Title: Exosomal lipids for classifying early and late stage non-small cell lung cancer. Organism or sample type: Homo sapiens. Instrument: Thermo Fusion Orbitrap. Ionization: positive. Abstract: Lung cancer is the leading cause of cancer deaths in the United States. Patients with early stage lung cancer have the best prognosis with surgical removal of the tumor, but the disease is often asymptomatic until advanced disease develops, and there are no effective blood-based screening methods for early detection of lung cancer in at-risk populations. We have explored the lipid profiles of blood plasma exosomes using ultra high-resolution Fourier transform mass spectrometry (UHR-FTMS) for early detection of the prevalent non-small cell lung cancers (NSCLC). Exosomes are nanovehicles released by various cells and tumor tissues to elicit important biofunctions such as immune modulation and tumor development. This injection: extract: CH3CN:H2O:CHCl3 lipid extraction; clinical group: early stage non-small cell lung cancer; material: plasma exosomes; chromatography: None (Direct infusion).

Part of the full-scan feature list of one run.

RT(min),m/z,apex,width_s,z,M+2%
0.86,283.190,3.8e4,81,-,-
0.86,301.141,3.3e4,38,-,-
0.86,239.162,2.7e4,92,-,-
0.95,867.818,2.9e4,86,-,-
0.95,223.133,2.6e4,27,-,-
1.13,237.149,2.3e4,49,-,-
1.22,598.848,3.5e4,81,-,-
1.22,363.930,2.7e4,97,-,-
1.31,872.832,3.8e4,81,-,-
1.31,698.791,2.7e4,43,-,-
1.40,670.444,3.6e4,81,-,-
1.40,851.710,3.4e4,86,-,-
1.40,854.729,3.3e4,86,-,-
1.40,268.191,3.1e4,59,-,-
1.40,217.195,2.8e4,54,-,-
1.40,465.143,2.6e4,59,-,-
1.40,940.819,2.4e4,27,-,-
1.40,638.608,2.4e4,43,-,-
1.49,839.842,3.7e4,86,-,-
1.49,641.837,3.0e4,59,-,-
1.49,666.836,3.0e4,70,-,-
1.49,566.895,2.9e4,38,-,-
1.49,848.539,2.6e4,70,-,-
1.49,191.107,2.3e4,54,-,-
1.49,300.895,2.1e4,27,-,-
1.58,528.912,3.4e4,75,-,-
1.58,568.893,3.2e4,59,-,-
1.58,671.848,2.8e4,65,-,-
1.58,630.804,2.3e4,49,-,-
1.67,1216.606,4.3e4,124,-,-
1.67,1042.800,4.0e4,75,-,-
1.67,561.874,3.5e4,97,-,-
1.76,874.786,4.4e5,43,-,-
1.76,372.105,3.0e4,108,-,-
1.76,310.238,2.7e4,65,-,-
1.85,881.757,9.4e4,49,-,-
1.85,409.312,2.8e4,65,-,-
1.85,669.558,2.7e4,65,-,-
1.85,309.137,2.4e4,32,-,-
1.94,744.852,4.9e4,221,-,-
1.94,596.899,4.5e4,81,-,-
1.94,843.583,4.0e4,86,-,-
1.94,368.883,3.8e4,97,-,-
1.94,356.069,3.8e4,86,-,-
1.94,664.887,3.6e4,113,-,-
1.94,787.841,3.2e4,75,-,-
1.94,665.606,2.6e4,75,-,-
2.03,904.830,4.7e4,81,-,-
2.03,288.922,4.4e4,146,-,-
2.03,460.924,3.3e4,75,-,-
2.03,729.591,3.1e4,70,-,-
2.03,801.685,3.1e4,65,-,-
2.03,689.864,3.0e4,59,-,-
2.03,856.745,2.7e4,75,-,-
2.03,455.313,2.5e4,49,-,-
2.03,786.657,2.5e4,32,-,-
2.03,812.839,2.4e4,65,-,-
2.12,761.588,2.9e5,75,-,-
2.12,645.790,3.4e4,65,-,-
2.12,381.298,2.9e4,32,-,-
2.21,908.776,3.1e4,22,-,-
2.21,879.821,2.6e4,38,-,-
2.39,437.186,1.2e5,54,-,-
2.39,465.218,1.1e5,32,-,-
2.39,669.180,1.1e5,27,-,-
2.39,601.192,9.0e4,59,-,-
2.39,737.167,8.5e4,32,-,-
2.39,805.155,8.4e4,54,-,-
2.39,845.111,6.1e4,70,-,-
2.39,505.174,4.7e4,70,-,-
2.48,300.202,3.4e5,75,-,-
2.48,582.863,1.5e5,22,-,-
2.48,446.888,1.4e5,27,-,-
2.48,242.925,1.2e5,27,-,-
2.48,893.699,1.1e5,38,-,-
2.48,353.209,1.1e5,22,-,-
2.48,650.850,1.1e5,32,-,-
2.48,514.875,9.8e4,27,-,-
2.48,718.838,8.3e4,27,-,-
2.48,301.211,7.7e4,22,-,-
2.48,329.243,6.9e4,32,-,-
2.48,378.900,6.7e4,32,-,-
2.48,197.154,2.8e4,75,-,-
2.57,687.548,5.5e5,38,1,11
2.57,701.410,4.9e5,27,1,-
2.57,376.298,3.6e5,27,1,-
2.57,685.415,3.3e5,38,1,10
2.57,711.548,2.2e5,32,1,-
2.57,850.786,1.9e5,32,-,-
2.57,895.715,1.7e5,32,1,-
2.57,696.607,1.6e5,43,1,-
2.57,424.282,1.1e5,27,-,-
2.57,689.563,9.0e4,27,-,-
2.57,898.734,6.5e4,32,-,-
2.57,921.731,5.8e4,27,-,-
2.57,919.715,5.8e4,27,-,-
2.57,850.728,5.8e4,22,-,-
2.57,823.485,5.6e4,75,-,-
2.57,869.700,5.5e4,27,-,-
2.57,1215.747,5.2e4,124,-,-
2.57,384.223,3.9e4,27,-,-
2.57,923.746,3.7e4,22,-,-
2.57,415.254,3.4e4,54,-,-
2.57,549.507,3.1e4,22,-,-
2.57,474.291,3.1e4,22,-,-
2.57,621.111,3.1e4,54,-,-
2.57,522.356,2.9e4,124,-,-
2.57,788.672,2.8e4,119,-,-
2.57,291.107,2.5e4,59,-,-
2.66,904.832,4.7e4,75,-,-
2.66,608.473,4.1e4,27,-,-
2.66,191.107,3.5e4,70,-,-
2.66,234.134,3.3e4,221,-,-
2.66,217.180,3.0e4,81,-,-
2.66,268.191,2.9e4,38,-,-
2.75,446.123,3.8e4,54,-,-
2.84,874.786,4.9e5,38,-,-
2.84,735.573,3.6e4,178,-,-
2.84,181.122,3.3e4,49,-,-
2.84,352.321,3.1e4,86,-,-
2.93,236.177,4.2e4,54,-,-
2.93,614.818,3.8e4,59,-,-
2.93,546.831,3.6e4,48,-,-
2.93,193.159,3.1e4,75,-,-
3.02,812.839,3.0e4,22,-,-
3.11,1216.702,4.0e4,43,-,-
3.20,597.426,3.0e4,43,-,-
3.29,503.377,3.3e4,81,-,-
3.38,810.601,8.1e5,92,-,-
3.38,761.588,3.9e5,431,-,-
3.38,900.802,2.3e5,205,-,-
3.38,772.585,4.8e4,280,-,-
3.38,537.169,4.4e4,75,-,-
3.38,1008.908,4.1e4,92,-,-
3.38,771.854,4.1e4,54,-,-
3.38,879.821,3.9e4,54,-,-
3.38,904.745,3.7e4,43,-,-
3.38,561.874,3.7e4,75,-,-
3.38,697.658,3.4e4,81,-,-
3.38,497.343,3.4e4,135,-,-
3.38,769.593,3.4e4,75,-,-
3.38,626.777,3.2e4,32,-,-
3.38,432.918,2.8e4,48,-,-
3.47,850.786,1.9e5,59,-,-
3.47,485.290,4.2e4,237,-,-
3.47,788.672,3.5e4,70,-,-
3.47,601.764,3.5e4,38,-,-
3.47,665.606,3.3e4,75,-,-
3.47,786.657,3.1e4,43,-,-
3.47,856.745,3.1e4,97,-,-
3.47,923.789,2.9e4,54,-,-
3.47,811.561,2.7e4,48,-,-
3.56,195.174,3.6e4,32,-,-
3.56,207.138,3.5e4,81,-,-
3.56,693.637,3.3e4,97,-,-
3.56,448.350,2.6e4,54,-,-
3.65,804.844,6.6e4,140,-,-
3.65,905.836,4.7e4,172,-,-
3.65,685.207,4.3e4,167,-,-
3.65,217.195,3.9e4,27,-,-
3.65,872.832,3.6e4,59,-,-
3.65,854.729,3.2e4,124,-,-
3.65,833.824,3.2e4,27,-,-
3.65,315.309,2.9e4,48,-,-
3.65,848.539,2.6e4,59,-,-
3.65,239.162,2.6e4,81,-,-
3.74,1216.787,6.1e4,54,-,-
3.74,806.508,4.0e4,65,-,-
3.74,768.554,3.5e4,183,-,-
3.74,259.282,3.2e4,97,-,-
3.74,356.069,3.1e4,92,-,-
3.83,731.843,5.5e4,129,-,-
3.83,906.760,4.1e4,113,-,-
3.83,631.449,3.5e4,102,-,-
3.83,337.308,3.4e4,75,-,-
4.01,874.786,5.2e5,27,-,-
4.01,808.585,2.0e5,22,-,-
4.01,1216.750,6.4e4,162,-,-
4.01,610.540,3.5e4,32,-,-
4.01,528.393,3.1e4,59,-,-
4.10,310.201,3.8e4,172,-,-
4.19,587.549,3.5e4,54,-,-
4.19,795.609,3.5e4,135,-,-
4.28,904.832,4.9e4,27,-,-
4.28,694.495,4.5e4,135,-,-
4.28,852.792,4.1e4,38,-,-
4.28,275.162,3.7e4,119,-,-
4.28,310.238,3.4e4,135,-,-
4.28,904.745,3.4e4,43,-,-
4.28,665.606,3.2e4,32,-,-
4.37,872.832,2.9e4,27,-,-
4.46,771.854,2.9e4,38,-,-
4.55,904.827,4.9e4,124,-,-
4.55,404.915,3.7e4,226,-,-
4.55,843.583,3.4e4,140,-,-
4.64,874.786,4.6e5,43,-,-
4.64,626.777,3.4e4,59,-,-
4.73,701.410,3.6e5,70,1,11
4.73,822.482,8.1e4,108,-,-
4.73,446.888,7.5e4,54,-,-
4.73,599.444,7.3e4,65,1,-
4.73,514.875,6.7e4,48,-,-
4.73,582.863,6.4e4,92,-,-
4.73,650.850,6.2e4,70,-,-
4.73,242.925,5.5e4,59,-,-
4.73,718.837,5.4e4,59,-,-
4.73,241.143,4.5e4,307,-,-
4.73,689.555,4.2e4,65,-,-
4.73,850.728,4.2e4,75,-,-
4.73,1216.589,3.8e4,59,-,-
4.73,223.169,3.4e4,43,-,-
4.73,446.123,3.2e4,70,-,-
4.73,372.105,3.0e4,22,-,-
4.82,376.298,2.3e5,81,-,-
4.82,696.607,1.0e5,86,1,-
4.82,353.209,5.7e4,43,-,-
4.82,585.428,4.2e4,48,-,-
4.82,820.739,4.0e4,54,-,-
4.82,193.159,3.9e4,205,-,-
4.82,537.169,3.8e4,259,-,-
4.82,663.548,3.7e4,38,-,-
4.91,236.209,5.3e4,167,-,-
4.91,869.699,4.3e4,81,-,-
4.91,690.567,3.4e4,38,-,-
4.91,291.136,3.3e4,43,-,-
5.00,921.731,4.6e4,81,-,-
5.00,1216.381,3.6e4,48,-,-
5.09,692.406,3.5e4,43,-,-
5.18,789.619,8.5e4,48,-,-
5.18,236.177,3.7e4,70,-,-
5.27,900.801,1.8e5,27,-,-
5.27,1216.365,5.6e4,38,-,-
5.36,850.786,2.0e5,27,-,-
5.36,881.757,1.2e5,124,-,-
5.36,1215.747,5.1e4,119,-,-
5.36,926.817,4.4e4,474,-,-
5.36,251.164,4.3e4,334,-,-
5.36,612.181,3.9e4,210,-,-
5.36,605.585,3.9e4,172,-,-
5.36,823.485,3.9e4,70,-,-
5.36,281.175,3.8e4,108,-,-
5.36,1057.916,3.7e4,113,-,-
5.36,879.820,3.6e4,65,-,-
5.36,328.357,3.5e4,205,-,-
5.36,234.134,3.4e4,32,-,-
5.36,1001.792,3.3e4,54,-,-
5.36,597.092,3.1e4,43,-,-
5.45,173.449,1.0e5,183,-,-
5.45,737.167,4.2e4,48,-,-
5.45,204.093,3.9e4,119,-,-
5.45,204.084,3.7e4,307,-,-
5.45,497.343,3.5e4,92,-,-
5.53,874.786,6.0e5,48,-,-
5.53,907.713,4.2e4,65,-,-
5.53,759.637,4.0e4,253,-,-
5.53,905.836,3.9e4,70,-,-
5.53,852.793,3.9e4,59,-,-
5.53,812.672,3.8e4,183,-,-
5.53,503.377,3.7e4,102,-,-
5.53,871.758,3.4e4,253,-,-
5.53,768.554,3.0e4,59,-,-
5.62,280.162,3.1e4,70,-,-
5.71,854.729,4.1e4,194,-,-
5.71,551.632,3.8e4,135,-,-
5.71,259.282,3.7e4,102,-,-
5.71,906.760,3.6e4,183,-,-
5.71,896.797,3.1e4,54,-,-
5.80,300.202,2.3e5,151,-,-
5.80,518.317,3.7e4,81,-,-
5.80,764.574,3.4e4,140,-,-
5.80,645.558,3.4e4,140,-,-
5.80,799.830,3.2e4,54,-,-
5.89,310.238,4.5e4,102,-,-
5.89,267.195,4.3e4,140,-,-
5.89,795.609,4.0e4,75,-,-
5.89,404.915,3.9e4,48,-,-
5.89,616.439,3.3e4,32,-,-
5.89,446.123,3.1e4,38,-,-
6.07,582.416,3.1e4,38,-,-
6.16,881.757,1.4e5,70,-,-
6.16,194.126,5.8e4,345,-,-
6.16,279.232,5.5e4,172,-,-
6.16,283.190,5.4e4,313,-,-
6.16,253.180,5.3e4,307,-,-
6.16,277.216,4.8e4,108,-,-
6.16,485.290,4.7e4,183,-,-
6.16,308.243,4.5e4,54,-,-
6.16,474.291,4.5e4,27,-,-
6.16,701.559,4.3e4,135,-,-
6.16,735.573,4.1e4,140,-,-
6.16,531.468,4.1e4,113,-,-
6.16,337.308,3.8e4,172,-,-
6.16,229.272,3.6e4,43,-,-
6.16,587.549,3.6e4,108,-,-
6.16,692.407,3.6e4,54,-,-
6.16,553.459,3.6e4,108,-,-
6.16,722.681,3.0e4,75,-,-
6.25,810.601,8.0e5,194,-,-
6.25,874.786,5.9e5,108,-,-
6.25,300.202,2.8e5,59,-,-
6.25,808.585,2.4e5,151,-,-
6.25,850.786,2.0e5,108,-,-
6.25,902.817,1.7e5,156,-,-
6.25,904.832,5.6e4,135,-,-
6.25,1000.788,5.2e4,453,-,-
6.25,239.091,3.8e4,135,-,-
6.25,191.107,3.5e4,232,-,-
6.25,665.606,3.4e4,86,-,-
6.25,474.402,3.4e4,70,-,-
6.25,381.297,3.1e4,81,-,-
6.25,269.175,2.9e4,27,-,-
6.34,856.745,3.7e4,32,-,-
6.34,217.195,2.9e4,54,-,-
6.70,896.797,4.6e4,49,-,-
6.70,771.854,4.5e4,86,-,-
6.70,522.356,3.9e4,92,-,-
6.70,843.583,3.7e4,97,-,-
6.70,769.594,3.6e4,43,-,-
6.70,204.084,3.0e4,38,-,-
6.70,598.848,2.6e4,38,-,-
6.79,1216.609,7.4e4,48,-,-
6.79,448.350,3.2e4,65,-,-
6.79,568.893,3.1e4,32,-,-
7.15,881.757,1.1e5,70,-,-
7.15,626.777,5.0e4,59,-,-
7.15,805.555,3.8e4,151,-,-
7.15,907.713,3.7e4,108,-,-
7.15,564.429,3.6e4,70,-,-
7.15,436.309,3.5e4,59,-,-
7.15,901.725,3.5e4,32,-,-
7.15,234.134,3.3e4,54,-,-
7.15,811.561,3.0e4,49,-,-
7.15,369.384,2.8e4,49,-,-
7.24,904.832,4.0e4,49,-,-
7.24,259.282,3.8e4,183,-,-
7.24,404.915,3.6e4,65,-,-
7.33,902.817,1.5e5,119,-,-
7.33,806.508,4.4e4,151,-,-
7.33,1022.770,3.8e4,54,-,-
7.33,644.625,3.7e4,167,-,-
7.33,503.377,3.6e4,54,-,-
7.33,669.629,3.6e4,178,-,-
7.33,446.123,3.6e4,92,-,-
7.33,871.758,3.5e4,119,-,-
7.33,814.624,3.2e4,49,-,-
7.33,735.573,3.1e4,86,-,-
7.33,497.343,3.0e4,86,-,-
7.33,258.170,3.0e4,75,-,-
7.42,531.468,3.7e4,43,-,-
7.42,795.609,3.0e4,59,-,-
7.42,360.238,2.6e4,27,-,-
7.51,597.092,2.6e4,54,-,-
7.60,300.202,3.1e5,22,-,-
7.60,838.632,3.1e4,92,-,-
7.60,908.776,3.0e4,49,-,-
7.60,562.343,2.7e4,38,-,-
7.69,768.554,3.4e4,129,-,-
7.69,695.499,3.4e4,119,-,-
7.69,287.222,3.3e4,135,-,-
7.69,303.193,2.7e4,43,-,-
7.69,312.290,2.3e4,32,-,-
7.78,874.786,4.5e5,59,-,-
7.78,602.098,3.0e4,49,-,-
7.78,816.703,2.7e4,43,-,-
7.78,682.640,2.6e4,38,-,-
7.87,697.611,4.7e4,97,-,-
7.96,919.715,4.2e4,81,-,-
7.96,328.205,3.5e4,32,-,-
7.96,223.169,3.3e4,70,-,-
7.96,904.831,3.1e4,27,-,-
8.23,446.888,1.0e5,54,-,-
8.23,378.900,5.2e4,43,-,-
8.23,288.922,5.1e4,119,-,-
8.23,650.850,5.1e4,65,-,-
8.23,301.211,3.6e4,129,-,-
8.23,369.199,3.3e4,32,-,-
8.23,843.583,3.2e4,22,-,-
8.32,242.925,5.8e4,38,-,-
8.41,718.838,3.8e4,32,-,-
8.41,598.848,2.7e4,43,-,-
8.50,904.831,4.6e4,27,-,-
8.50,372.347,3.0e4,54,-,-
8.50,731.843,3.0e4,27,-,-
8.59,300.202,4.2e5,54,-,-
8.59,848.539,3.5e4,43,-,-
8.59,645.558,2.8e4,43,-,-
8.68,850.786,1.9e5,43,-,-
8.68,652.412,6.3e4,59,-,-
8.68,430.265,4.8e4,243,-,-
8.68,384.223,4.8e4,162,-,-
8.68,474.291,4.4e4,183,-,-
8.68,353.209,4.4e4,81,-,-
8.68,411.431,4.3e4,226,-,-
8.68,906.760,4.1e4,81,-,-
8.68,352.321,3.9e4,329,-,-
8.68,328.205,3.8e4,43,-,-
8.68,921.731,3.8e4,75,-,-
8.68,685.207,3.7e4,172,-,-
8.68,518.317,3.7e4,75,-,-
8.68,611.501,3.6e4,97,-,-
